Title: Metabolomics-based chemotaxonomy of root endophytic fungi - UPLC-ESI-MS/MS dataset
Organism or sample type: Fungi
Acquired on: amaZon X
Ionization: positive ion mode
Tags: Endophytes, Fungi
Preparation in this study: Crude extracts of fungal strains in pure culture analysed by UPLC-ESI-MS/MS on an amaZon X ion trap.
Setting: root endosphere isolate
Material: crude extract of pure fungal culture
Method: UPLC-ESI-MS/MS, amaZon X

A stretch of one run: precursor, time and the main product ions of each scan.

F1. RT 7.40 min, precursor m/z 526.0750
mz_values: [346.2609, 349.1136, 390.1628, 391.1615, 426.1198, 427.1690, 456.0785, 480.2584, 497.2043, 498.2138]
intensity_values: [6, 6, 100, 29, 20, 6, 5, 4, 16, 5]

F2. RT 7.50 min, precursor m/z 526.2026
mz_values: [219.1128, 247.0743, 346.1074, 347.1780, 348.1521, 349.1337, 358.0576, 359.0921, 378.1537, 390.1502, 391.1677, 425.2333, 426.1376, 426.9894, 427.1748, 480.2240, 481.2067, 497.2303, 498.2376, 499.0370, 507.2521, 508.9192]
intensity_values: [6, 7, 31, 12, 7, 6, 11, 7, 8, 100, 30, 8, 67, 8, 6, 24, 7, 73, 20, 19, 6, 6]

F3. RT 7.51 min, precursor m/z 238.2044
mz_values: [111.2405, 132.0222, 163.5173, 182.4926, 192.0526, 220.3977]
intensity_values: [100, 32, 12, 60, 88, 74]

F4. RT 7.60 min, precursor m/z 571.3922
mz_values: [376.1224, 388.1161, 389.1038, 554.1323, 555.0769, 556.0520]
intensity_values: [3, 23, 6, 100, 28, 4]

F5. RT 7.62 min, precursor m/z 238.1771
mz_values: [126.0179, 126.9903, 131.9800, 145.1900, 151.0202, 163.9907, 166.1458, 176.8963, 177.1930, 178.1158, 180.1403, 181.2356, 182.0556, 208.1651, 209.0833, 218.0841, 219.2384, 221.2677]
intensity_values: [25, 41, 3, 100, 10, 34, 11, 25, 6, 34, 42, 20, 100, 39, 10, 27, 38, 5]

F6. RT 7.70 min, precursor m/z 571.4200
mz_values: [376.1072, 388.1429, 389.1240, 390.1423, 393.1442, 552.2554, 553.1543, 554.1429, 555.1089, 556.0699]
intensity_values: [3, 22, 5, 5, 3, 3, 5, 100, 39, 4]

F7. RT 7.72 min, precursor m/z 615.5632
mz_values: [416.1985, 436.1569, 444.1060, 445.1242, 446.0490, 512.1565, 513.2256, 514.2028, 528.1434, 529.1671, 530.1639, 531.1779, 532.1569, 556.1798, 557.2118, 558.2446, 559.2466, 586.1510, 596.2601, 597.2112, 598.2448, 599.2070]
intensity_values: [8, 7, 27, 10, 11, 23, 13, 11, 51, 37, 100, 42, 22, 12, 79, 39, 12, 12, 30, 15, 31, 10]

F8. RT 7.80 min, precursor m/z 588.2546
mz_values: [280.1310, 501.2474, 502.2434, 503.2263, 552.3197, 570.2771, 571.3465, 572.3055]
intensity_values: [5, 100, 38, 7, 9, 47, 14, 4]

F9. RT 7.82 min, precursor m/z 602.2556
mz_values: [250.1536, 256.0385, 256.9474, 294.1302, 296.1285, 312.1424, 510.2085, 515.2495, 516.1983, 517.2122, 520.2921, 521.2838, 528.2158, 530.1623, 538.2684, 566.2549, 567.2579, 582.2707, 583.2838, 584.2424, 585.2264]
intensity_values: [4, 26, 3, 10, 12, 12, 3, 100, 36, 7, 4, 3, 10, 4, 8, 28, 11, 4, 5, 14, 4]

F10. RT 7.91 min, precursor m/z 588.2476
mz_values: [280.1068, 501.2643, 502.2485, 503.2677, 504.2435, 531.2813, 570.2805, 571.2612]
intensity_values: [4, 100, 31, 10, 4, 4, 28, 9]

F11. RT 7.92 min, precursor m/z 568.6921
mz_values: [193.0540, 322.0854, 323.1147, 334.0678, 390.1400, 391.1554, 392.1896, 500.1794, 550.0921, 551.0018, 552.1078]
intensity_values: [8, 24, 3, 3, 100, 27, 4, 11, 4, 4, 5]

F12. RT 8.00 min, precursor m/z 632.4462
mz_values: [545.2147, 556.2512, 557.2250, 558.1313, 562.1927, 563.1619, 568.2279, 586.2611, 587.2520, 588.3024, 596.2649, 597.2463, 602.2200, 612.2298, 613.2504, 614.2195, 615.1715]
intensity_values: [4, 100, 36, 3, 19, 10, 3, 25, 12, 3, 23, 8, 3, 4, 10, 57, 15]

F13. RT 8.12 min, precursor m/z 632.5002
mz_values: [516.2511, 545.1904, 556.2263, 557.2123, 558.1737, 568.2065, 586.2228, 587.2509, 596.2623, 597.1600, 613.2129, 614.2272, 615.2175]
intensity_values: [3, 6, 100, 38, 5, 4, 27, 16, 9, 3, 4, 61, 13]

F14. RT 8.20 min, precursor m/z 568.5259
mz_values: [390.1625, 391.1623, 392.1790, 401.1299, 500.1383, 550.1718, 551.1396, 552.1027]
intensity_values: [83, 15, 4, 3, 8, 100, 33, 8]

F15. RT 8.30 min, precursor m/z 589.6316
mz_values: [470.2672, 488.2487, 496.1927, 498.2938, 499.3046, 503.2977, 504.2759, 505.2650, 512.2972, 513.3098, 514.3080, 515.3629, 516.2851, 517.2540, 531.2562, 532.2941, 571.3013, 572.3229, 574.2773]
intensity_values: [5, 4, 3, 10, 4, 100, 36, 7, 18, 28, 37, 3, 7, 3, 19, 9, 12, 8, 7]

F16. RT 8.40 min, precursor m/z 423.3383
mz_values: [241.0840, 246.0453, 273.0410, 277.0406, 288.2405, 295.1158, 305.0845, 338.0847, 351.1111, 351.2365, 351.9734, 363.3659, 364.1469, 365.1167, 369.0927, 369.2197, 385.9280, 396.0842, 402.1695, 404.9993, 405.1186, 407.1879]
intensity_values: [23, 17, 15, 31, 15, 100, 24, 15, 57, 16, 14, 30, 29, 19, 96, 20, 14, 13, 46, 27, 18, 38]

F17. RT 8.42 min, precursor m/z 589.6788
mz_values: [409.0672, 410.1138, 411.1444, 412.1208, 413.1466, 423.1519, 498.2960, 502.2573, 503.2764, 504.2961, 505.2720, 512.2676, 513.2902, 514.2688, 516.2429, 517.2881, 531.2780, 532.3013, 570.1921, 571.1863, 572.1616, 573.1675]
intensity_values: [7, 21, 22, 19, 11, 10, 16, 8, 100, 36, 11, 29, 34, 25, 7, 8, 33, 13, 24, 26, 13, 21]

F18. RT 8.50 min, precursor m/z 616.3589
mz_values: [500.2599, 516.1702, 528.1977, 529.1752, 530.1385, 531.2070, 540.1937, 541.2096, 546.2061, 570.2717, 571.2829, 580.1793, 587.1807, 597.2539, 598.2531, 599.2072, 600.1962]
intensity_values: [3, 4, 8, 11, 9, 4, 11, 5, 5, 41, 29, 5, 3, 6, 100, 32, 10]

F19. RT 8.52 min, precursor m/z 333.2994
mz_values: [127.0111, 139.0050, 154.1000, 179.0883, 207.0934, 216.9956, 235.0424, 236.0089, 247.0691, 248.1472, 273.1360, 274.1536, 291.0660, 305.0273, 313.1437, 314.1306, 315.0954, 316.0814]
intensity_values: [9, 9, 3, 8, 10, 4, 100, 16, 15, 3, 30, 6, 6, 16, 4, 5, 75, 7]

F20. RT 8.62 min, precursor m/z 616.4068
mz_values: [522.2332, 523.2020, 528.1905, 529.1909, 530.1313, 540.2482, 541.2599, 546.1069, 557.1772, 558.2495, 559.1644, 570.3210, 571.2981, 580.2198, 581.2232, 586.2899, 587.2650, 596.2242, 597.2664, 598.2150, 599.2316, 600.1066]
intensity_values: [11, 10, 12, 22, 14, 37, 15, 5, 10, 6, 6, 26, 13, 12, 7, 9, 9, 9, 21, 100, 34, 8]

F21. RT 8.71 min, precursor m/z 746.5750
mz_values: [322.0853, 390.1779, 391.1631, 568.1924, 569.1647]
intensity_values: [6, 40, 15, 100, 32]

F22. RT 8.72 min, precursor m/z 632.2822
mz_values: [358.1802, 359.2295, 455.1668, 522.2312, 523.2115, 529.2083, 538.2189, 539.2468, 554.2302, 556.1981, 556.8936, 557.1871, 568.2668, 569.1831, 581.2690, 586.2377, 587.2103, 596.2483, 597.0748, 613.2439, 614.2106, 615.2031]
intensity_values: [13, 4, 6, 6, 8, 14, 7, 5, 6, 100, 6, 31, 14, 6, 5, 16, 8, 7, 4, 17, 67, 26]

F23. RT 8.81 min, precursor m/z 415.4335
mz_values: [119.0976, 120.0911, 127.0149, 133.0491, 144.9748, 151.0605, 247.0124, 259.0201, 277.0923, 277.7535, 279.1036, 295.0958, 397.1503]
intensity_values: [100, 9, 11, 19, 3, 3, 4, 5, 12, 3, 6, 35, 13]

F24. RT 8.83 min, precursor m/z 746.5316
mz_values: [322.0624, 390.1603, 391.1807, 437.1902, 438.1417, 542.2050, 554.2241, 566.1482, 567.1428, 568.2263, 569.2157, 580.2516, 582.2180, 600.2089, 601.1903, 602.2052, 726.2294, 727.2820, 728.2665, 729.2404, 730.1960]
intensity_values: [9, 44, 11, 27, 4, 5, 4, 4, 4, 100, 27, 6, 9, 65, 32, 6, 5, 8, 14, 6, 11]

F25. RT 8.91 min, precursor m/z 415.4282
mz_values: [117.0961, 119.0730, 120.1350, 127.0103, 133.0634, 133.9580, 247.0228, 259.0491, 277.0640, 278.1366, 279.0638, 281.0652, 295.0620, 296.0938, 314.0551, 315.3622, 370.0709, 384.1548, 397.1708, 398.1578]
intensity_values: [7, 100, 8, 4, 15, 4, 12, 5, 18, 3, 10, 3, 36, 4, 5, 3, 4, 4, 18, 7]

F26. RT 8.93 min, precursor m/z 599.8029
mz_values: [486.2651, 512.2679, 513.2239, 514.2224, 515.1930, 522.1694, 524.2801, 526.2039, 528.1815, 529.2069, 530.1777, 540.2396, 564.2594, 565.2689, 580.2397, 581.2668, 582.2490, 583.2489]
intensity_values: [3, 4, 100, 39, 6, 8, 4, 5, 9, 4, 10, 8, 7, 4, 25, 19, 76, 31]

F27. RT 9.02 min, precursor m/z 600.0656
mz_values: [264.1111, 512.2037, 513.2275, 514.2375, 515.2279, 522.2435, 530.1995, 531.1538, 564.2289, 580.2568, 581.2537, 582.2493, 583.1874]
intensity_values: [7, 11, 100, 35, 8, 7, 13, 7, 4, 15, 16, 23, 5]

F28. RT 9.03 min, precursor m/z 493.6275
mz_values: [219.1899, 247.0997, 267.1074, 295.1217, 301.1936, 302.1573, 346.1763, 347.1152, 349.2104, 394.1584, 395.1609, 422.1477, 448.2188, 449.2270, 464.8470, 465.2534, 466.2582, 467.1634]
intensity_values: [5, 5, 4, 7, 9, 3, 41, 5, 4, 90, 19, 6, 16, 9, 4, 100, 25, 4]

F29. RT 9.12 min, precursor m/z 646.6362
mz_values: [520.2161, 538.2037, 539.1754, 559.1621, 560.2581, 570.2095, 571.2172, 572.2432, 578.1837, 586.2751, 587.2559, 610.3020, 614.2376, 628.2578, 629.2416]
intensity_values: [4, 16, 7, 13, 4, 100, 46, 5, 7, 16, 5, 4, 8, 16, 7]

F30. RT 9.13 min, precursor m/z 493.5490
mz_values: [219.1765, 247.1867, 267.0848, 295.0608, 301.1246, 346.1766, 347.1601, 349.1393, 357.0471, 394.1397, 395.1625, 396.1117, 422.1758, 448.2484, 449.1737, 465.2371, 466.2337, 467.2678, 476.1221, 477.0970]
intensity_values: [3, 6, 5, 4, 7, 36, 7, 5, 5, 77, 17, 4, 4, 16, 4, 100, 31, 4, 3, 5]

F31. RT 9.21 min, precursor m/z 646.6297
mz_values: [468.2094, 521.2144, 530.2306, 538.2050, 539.2151, 552.1757, 559.2456, 560.1466, 570.2273, 571.2341, 572.1775, 578.1895, 579.1591, 586.2437, 587.2750, 596.2271, 610.2781, 611.2450, 614.2113, 628.2164, 629.3062, 630.2820]
intensity_values: [4, 3, 3, 14, 6, 3, 7, 5, 100, 40, 7, 6, 3, 8, 7, 3, 6, 3, 7, 14, 6, 4]

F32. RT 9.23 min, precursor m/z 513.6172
mz_values: [208.0530, 209.0804, 210.0801, 262.1023, 325.1529, 326.1461, 350.1765, 364.1971, 365.1233, 366.1264, 367.1514, 368.1270, 377.1649, 378.1321, 380.1555, 395.1326, 396.1790, 407.1622, 434.2021, 480.1890, 495.2224, 496.2091]
intensity_values: [51, 60, 27, 34, 38, 27, 24, 28, 41, 71, 29, 27, 30, 23, 32, 39, 25, 22, 39, 30, 100, 35]

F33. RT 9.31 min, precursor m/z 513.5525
mz_values: [208.0101, 209.0263, 210.0584, 262.1550, 276.0378, 325.1068, 350.1103, 352.1170, 360.1314, 364.1950, 365.0769, 366.1385, 367.1662, 368.1302, 377.1463, 378.1245, 380.1352, 393.0982, 395.1638, 434.1752, 495.1924, 496.1962]
intensity_values: [37, 58, 43, 44, 26, 72, 29, 40, 27, 48, 68, 62, 28, 39, 43, 27, 31, 32, 38, 57, 100, 28]

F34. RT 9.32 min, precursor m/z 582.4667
mz_values: [250.0969, 276.0341, 330.1740, 345.0834, 394.1625, 395.1066, 439.2967, 452.2827, 494.1832, 497.2043, 498.2835, 510.2491, 512.1970, 513.2064, 514.1837, 515.1287, 524.2324, 525.2211, 526.2124, 564.2346, 565.2731, 566.2367]
intensity_values: [7, 7, 6, 6, 8, 6, 6, 6, 10, 7, 7, 13, 17, 96, 20, 9, 18, 7, 8, 100, 51, 9]

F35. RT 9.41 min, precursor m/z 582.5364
mz_values: [278.1377, 395.1499, 463.2488, 478.2876, 495.2280, 496.2094, 497.2239, 498.2238, 510.2597, 511.2694, 512.2471, 513.2130, 514.2291, 515.2318, 524.2274, 526.2236, 548.2643, 564.2743, 565.2208, 566.2560, 568.2820, 569.2817]
intensity_values: [13, 9, 11, 8, 7, 8, 17, 12, 12, 8, 26, 66, 48, 25, 12, 13, 11, 100, 35, 67, 38, 12]

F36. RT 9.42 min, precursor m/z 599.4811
mz_values: [347.1891, 360.1526, 512.2692, 513.2194, 514.2143, 522.2034, 523.2427, 524.2389, 530.1823, 531.1741, 540.1693, 541.1755, 580.2431, 581.2375, 582.2435, 583.2543]
intensity_values: [10, 4, 4, 100, 37, 7, 5, 9, 9, 5, 8, 3, 20, 22, 16, 4]

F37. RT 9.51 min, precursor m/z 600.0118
mz_values: [290.1432, 347.1973, 348.1958, 360.1970, 506.2323, 512.2646, 513.2201, 514.2172, 515.2358, 524.2455, 525.2371, 526.1837, 528.2234, 530.1986, 531.1820, 540.2729, 541.2104, 564.2167, 580.2566, 581.2228, 582.2050, 583.1998]
intensity_values: [8, 21, 5, 6, 3, 6, 100, 34, 7, 66, 25, 3, 6, 16, 8, 7, 7, 8, 15, 13, 42, 19]

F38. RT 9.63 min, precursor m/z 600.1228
mz_values: [264.0670, 308.1784, 347.2094, 348.1970, 360.1411, 512.2211, 513.2032, 514.2358, 515.3068, 524.2916, 525.2188, 526.1879, 530.1708, 531.1124, 532.2600, 554.2485, 564.2161, 566.2451, 580.2128, 581.2316, 582.2325, 583.2418]
intensity_values: [12, 9, 34, 8, 24, 22, 100, 37, 8, 54, 19, 9, 65, 23, 7, 7, 10, 9, 22, 25, 48, 19]

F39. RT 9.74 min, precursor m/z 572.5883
mz_values: [224.1254, 225.1674, 264.1481, 282.1573, 447.2397, 468.2742, 484.2344, 485.2741, 486.3016, 494.2812, 495.2791, 496.3707, 504.2593, 513.2451, 514.2706, 515.3231, 535.7753, 544.2277, 553.2463, 554.2639, 555.1857, 556.1923]
intensity_values: [20, 7, 8, 15, 11, 10, 8, 68, 32, 10, 19, 14, 7, 17, 100, 47, 7, 7, 27, 28, 15, 24]

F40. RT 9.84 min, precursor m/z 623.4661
mz_values: [351.0811, 352.0248, 369.0787, 420.0519, 423.1549, 424.1522, 477.2078, 478.2268, 480.0531, 495.2347, 533.0805, 537.2866, 551.2042, 552.1694, 569.2214, 570.2412, 570.4105, 586.4481, 589.1492, 604.3619, 604.5208, 605.3684]
intensity_values: [10, 11, 48, 14, 84, 14, 39, 17, 14, 71, 13, 10, 81, 23, 100, 15, 9, 9, 14, 36, 11, 10]

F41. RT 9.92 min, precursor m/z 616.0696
mz_values: [274.0566, 347.2065, 360.1950, 361.1880, 513.2672, 528.1747, 529.1753, 530.1692, 544.2009, 545.1788, 546.1582, 547.1401, 548.2009, 558.1713, 570.3043, 571.2870, 583.2604, 584.2845, 596.2351, 598.2244, 599.2056, 600.2384]
intensity_values: [5, 5, 100, 23, 5, 5, 6, 7, 16, 7, 12, 24, 8, 5, 12, 6, 6, 4, 5, 54, 27, 4]

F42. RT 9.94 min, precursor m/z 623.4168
mz_values: [256.0425, 309.1547, 332.1992, 410.0570, 423.2334, 424.1170, 445.1073, 453.1435, 477.3559, 479.0747, 495.2872, 496.1744, 538.1747, 551.1703, 552.0739, 568.1782, 569.1656, 586.3591, 604.3961, 605.3440, 606.4814, 614.1782]
intensity_values: [10, 17, 12, 11, 36, 23, 12, 14, 13, 16, 22, 18, 13, 27, 19, 16, 22, 30, 100, 24, 15, 10]

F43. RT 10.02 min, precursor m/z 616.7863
mz_values: [312.0795, 428.1375, 469.2123, 508.2148, 514.1157, 520.1582, 530.1395, 532.1354, 544.1875, 545.2524, 546.1564, 547.1634, 548.1449, 549.1816, 558.1664, 560.2263, 570.2388, 580.1814, 581.2357, 598.1691, 599.2026, 600.1827]
intensity_values: [4, 6, 4, 5, 4, 5, 5, 4, 18, 9, 33, 52, 26, 20, 11, 7, 4, 9, 8, 100, 38, 35]

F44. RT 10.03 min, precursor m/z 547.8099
mz_values: [242.0090, 243.0214, 258.1054, 298.0909, 359.0769, 361.0560, 376.0363, 383.0371, 384.0703, 399.0797, 400.0642, 401.0367, 402.1231, 411.1104, 413.1148, 414.0917, 429.0933, 430.0946, 468.1539, 529.1276, 530.1692, 531.1567]
intensity_values: [69, 43, 32, 42, 80, 38, 31, 34, 32, 59, 62, 36, 37, 37, 43, 31, 64, 38, 67, 100, 49, 31]

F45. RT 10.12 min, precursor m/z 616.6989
mz_values: [308.0845, 312.0664, 360.1806, 381.1075, 428.0898, 519.2726, 528.1424, 529.2185, 543.2947, 544.2432, 545.1960, 546.1791, 547.1681, 548.1555, 549.1106, 580.2021, 583.2659, 587.2856, 597.2917, 598.1825, 599.2122, 600.2314]
intensity_values: [12, 10, 13, 12, 9, 9, 8, 11, 10, 23, 44, 49, 58, 22, 13, 16, 26, 11, 69, 100, 39, 33]

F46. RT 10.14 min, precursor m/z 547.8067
mz_values: [242.9946, 244.0049, 283.0519, 295.9996, 322.0828, 359.1370, 374.1405, 386.0820, 388.1376, 399.1628, 400.1136, 401.1536, 402.1182, 411.1000, 412.1150, 414.1371, 416.0894, 429.1134, 468.2038, 529.1637, 530.1851, 531.1553]
intensity_values: [81, 47, 36, 40, 38, 96, 39, 39, 36, 49, 96, 45, 75, 53, 37, 66, 47, 54, 41, 62, 64, 100]

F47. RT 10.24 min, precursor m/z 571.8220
mz_values: [264.1555, 282.1552, 485.3024, 486.2791, 487.3217, 514.3077, 536.3171, 537.2866, 553.3336, 554.2723, 555.2860]
intensity_values: [4, 7, 100, 39, 8, 4, 9, 4, 5, 38, 11]

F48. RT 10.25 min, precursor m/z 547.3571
mz_values: [243.0417, 285.1092, 309.1839, 359.1727, 377.3821, 384.1928, 393.3384, 394.2824, 395.3064, 399.1132, 400.1083, 401.0590, 412.0588, 412.3092, 413.2393, 414.0918, 429.1295, 430.1572, 468.1429, 514.1787, 528.2363, 529.1252]
intensity_values: [39, 21, 22, 29, 21, 25, 21, 89, 100, 29, 38, 24, 24, 49, 54, 23, 28, 21, 40, 23, 31, 46]

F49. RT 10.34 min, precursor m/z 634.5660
mz_values: [540.1731, 547.1637, 548.1099, 549.1528, 558.1814, 559.1937, 560.1952, 577.2222, 580.1671, 598.2241, 615.2087, 616.1949, 617.2150, 618.2036]
intensity_values: [4, 32, 9, 11, 100, 48, 24, 4, 4, 5, 11, 25, 12, 5]

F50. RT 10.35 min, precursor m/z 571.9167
mz_values: [262.1771, 282.1494, 484.2462, 485.2806, 486.2528, 487.2341, 536.2750, 539.2753, 552.2567, 553.3057, 554.3089, 555.2814]
intensity_values: [4, 5, 4, 100, 36, 6, 5, 4, 7, 6, 19, 7]

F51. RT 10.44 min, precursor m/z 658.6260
mz_values: [308.1013, 309.1298, 310.1612, 402.2514, 414.2087, 479.2216, 521.2289, 522.2149, 523.2386, 562.2596, 563.2778, 580.2421, 581.2305, 582.2947, 640.2456, 641.2545, 642.2907]
intensity_values: [100, 17, 3, 6, 4, 6, 4, 14, 6, 17, 8, 35, 16, 3, 25, 13, 5]

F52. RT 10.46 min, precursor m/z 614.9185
mz_values: [318.1281, 386.1202, 436.1987, 492.1913, 510.2303, 511.1284, 516.2323, 517.2447, 527.2931, 529.2150, 530.2207, 558.2552, 568.2977, 569.2015, 570.2882, 578.2421, 586.2284, 587.2279, 588.2782, 596.2069, 597.2158, 598.2416]
intensity_values: [4, 4, 11, 4, 13, 5, 16, 10, 5, 7, 6, 4, 11, 4, 8, 6, 100, 45, 9, 30, 9, 5]

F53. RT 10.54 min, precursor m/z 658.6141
mz_values: [266.1081, 308.1143, 309.1360, 310.1573, 322.0925, 334.1671, 379.0773, 384.2259, 403.1587, 479.2327, 521.1822, 522.1865, 523.2292, 562.2090, 563.2015, 580.2292, 581.2655, 582.3022, 598.2063, 639.3640, 640.2167, 641.2811]
intensity_values: [5, 100, 24, 4, 4, 4, 8, 6, 6, 11, 11, 18, 8, 17, 7, 55, 22, 6, 5, 9, 29, 14]

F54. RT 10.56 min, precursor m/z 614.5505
mz_values: [258.0682, 308.0732, 348.1660, 410.0955, 436.1638, 437.1600, 438.1799, 516.1791, 517.1570, 526.1973, 528.1543, 529.2533, 530.1608, 544.2189, 545.2112, 546.1917, 580.2412, 586.2661, 587.2197, 596.2343, 597.2362, 598.2336]
intensity_values: [10, 10, 24, 27, 100, 38, 12, 15, 11, 13, 19, 22, 11, 40, 29, 16, 11, 70, 28, 34, 13, 42]

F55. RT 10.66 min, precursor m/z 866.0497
mz_values: [481.2751, 521.3497, 526.3568, 566.4106, 594.3701, 595.3661, 639.3988, 640.4532, 679.5213, 680.4947, 707.4598, 708.4373, 724.4781, 734.4308, 752.4673, 753.4739, 820.5522, 821.5619, 837.5832, 838.5784, 847.5953, 848.5777]
intensity_values: [11, 13, 12, 16, 20, 9, 29, 12, 12, 9, 41, 21, 8, 10, 100, 42, 37, 45, 50, 21, 68, 28]

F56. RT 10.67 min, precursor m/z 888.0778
mz_values: [560.3923, 633.3923, 634.4189, 673.5056, 746.4818, 747.4996, 748.4376, 756.5444, 773.5231, 774.5349, 859.5787, 860.5976, 861.5372, 869.6174]
intensity_values: [6, 11, 8, 6, 41, 22, 4, 4, 5, 7, 100, 55, 10, 5]

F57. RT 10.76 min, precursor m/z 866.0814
mz_values: [481.3757, 526.2647, 566.3845, 594.3538, 595.3105, 639.3934, 640.3401, 679.4960, 707.4522, 708.4949, 724.4653, 734.5018, 752.4747, 753.4976, 780.4701, 820.5697, 821.5671, 822.5712, 837.5697, 838.5667, 847.5969, 848.5575]
intensity_values: [8, 14, 10, 18, 11, 34, 13, 18, 46, 19, 11, 17, 100, 43, 11, 31, 41, 8, 36, 19, 63, 35]

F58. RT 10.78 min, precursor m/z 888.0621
mz_values: [520.3696, 560.4355, 633.4128, 634.3713, 673.4233, 746.5200, 747.4734, 748.4257, 756.4725, 773.4225, 774.5424, 843.6227, 859.5925, 860.6010, 861.6135, 869.5765]
intensity_values: [3, 6, 9, 5, 3, 43, 19, 4, 4, 5, 6, 4, 100, 50, 12, 7]

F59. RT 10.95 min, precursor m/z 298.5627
mz_values: [141.0711, 183.1176, 184.1490, 251.1159, 261.0173, 279.1732, 280.0784]
intensity_values: [4, 100, 10, 6, 4, 88, 17]

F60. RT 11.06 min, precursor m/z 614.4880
mz_values: [179.0779, 290.0962, 308.1196, 309.0899, 360.1834, 372.1583, 400.2205, 401.1868, 412.1838, 418.2390, 419.2281, 430.2564, 431.2130, 435.2149, 436.2396, 538.2346, 539.1696, 578.2465, 579.2506, 596.2260, 597.2178, 598.1777]
intensity_values: [4, 4, 100, 16, 5, 5, 26, 9, 8, 29, 11, 8, 4, 26, 12, 9, 5, 15, 9, 42, 13, 5]

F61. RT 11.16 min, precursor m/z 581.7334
mz_values: [208.0370, 261.0942, 318.1085, 330.1766, 376.1271, 378.1860, 393.1565, 394.2340, 395.0625, 445.2222, 463.2937, 494.1605, 495.1998, 511.2092, 512.1935, 513.1588, 514.2168, 547.2389, 548.1742, 564.2491, 566.1923, 567.1660]
intensity_values: [36, 20, 24, 23, 26, 21, 21, 72, 23, 29, 53, 53, 23, 32, 56, 100, 60, 28, 20, 37, 86, 29]

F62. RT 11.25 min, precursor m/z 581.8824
mz_values: [248.1391, 288.0982, 302.1899, 314.1765, 315.2145, 394.2119, 406.1944, 418.1815, 434.2405, 436.2002, 448.1824, 449.2126, 504.3087, 523.2748, 524.2107, 546.2454, 548.1901, 564.3072, 565.2762, 566.2299, 567.2054, 568.1849]
intensity_values: [5, 4, 7, 4, 5, 4, 5, 5, 5, 5, 6, 4, 4, 53, 20, 7, 7, 35, 13, 100, 46, 9]

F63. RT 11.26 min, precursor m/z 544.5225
mz_values: [172.8980, 175.1437, 178.9801, 187.0713, 267.2327, 269.1763, 282.3030, 295.1691, 323.1926, 375.3152, 377.2881, 378.2899, 393.2421, 394.2401, 411.3568, 412.2377]
intensity_values: [4, 8, 3, 5, 4, 5, 3, 3, 3, 4, 100, 38, 19, 6, 23, 6]
